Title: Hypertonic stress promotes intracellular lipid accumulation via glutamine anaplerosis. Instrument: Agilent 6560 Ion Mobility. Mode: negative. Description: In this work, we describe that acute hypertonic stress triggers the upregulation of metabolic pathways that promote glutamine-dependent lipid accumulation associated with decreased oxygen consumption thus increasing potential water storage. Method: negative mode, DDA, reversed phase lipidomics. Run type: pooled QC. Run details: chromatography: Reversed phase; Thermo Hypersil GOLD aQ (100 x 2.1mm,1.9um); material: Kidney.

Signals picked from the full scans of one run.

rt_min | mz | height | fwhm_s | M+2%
12.90 | 1484.0347 | 5.8e3 | 10 | -
12.90 | 1438.0597 | 5.8e3 | 7 | -
12.91 | 1433.0703 | 5.3e3 | 6 | 50
12.91 | 833.5774 | 3.5e3 | 7 | -
12.92 | 708.5449 | 7.5e3 | 7 | -
12.92 | 1465.0742 | 5.3e3 | 13 | -
12.92 | 1525.0903 | 4.4e3 | 24 | -
12.93 | 1495.1093 | 7.2e3 | 17 | -
12.93 | 1637.1033 | 4.6e3 | 8 | -
12.94 | 1611.0854 | 9.9e3 | 9 | -
12.94 | 1585.0704 | 6.7e3 | 9 | -
12.95 | 1631.1890 | 4.6e3 | 4 | -
12.95 | 1490.0921 | 1.0e4 | 8 | -
12.95 | 1425.0939 | 8.6e3 | 7 | -
12.95 | 1396.0166 | 3.9e3 | 6 | -
12.96 | 1500.0909 | 9.3e3 | 15 | -
12.96 | 1646.1399 | 3.4e3 | 8 | -
12.98 | 1655.1444 | 9.1e3 | 7 | -
12.98 | 1597.1560 | 6.3e3 | 11 | -
12.98 | 1422.0337 | 5.0e3 | 6 | -
12.98 | 1568.1656 | 4.3e3 | 9 | -
12.98 | 1617.1789 | 3.4e3 | 16 | -
12.99 | 904.6065 | 1.0e4 | 9 | -
12.99 | 1613.1012 | 8.1e3 | 10 | -
12.99 | 1629.1301 | 8.0e3 | 7 | -
12.99 | 1558.1427 | 7.2e3 | 16 | -
12.99 | 1584.1518 | 7.0e3 | 10 | -
12.99 | 1424.0426 | 6.3e3 | 4 | -
12.99 | 929.5366 | 4.7e3 | 8 | -
12.99 | 1441.0812 | 8.5e3 | 10 | -
12.99 | 1633.1882 | 8.2e3 | 8 | 22
12.99 | 1587.0999 | 4.7e3 | 13 | -
12.99 | 1609.1667 | 3.4e3 | 17 | 109
13.00 | 1656.1481 | 8.5e3 | 8 | -
13.00 | 1424.0482 | 4.7e3 | 11 | -
13.00 | 1536.1029 | 4.0e3 | 5 | -
13.01 | 1570.1530 | 8.6e3 | 11 | -
13.02 | 1596.1537 | 6.2e3 | 12 | -
13.02 | 1450.0603 | 6.0e3 | 7 | -
13.03 | 1440.0773 | 1.0e4 | 10 | -
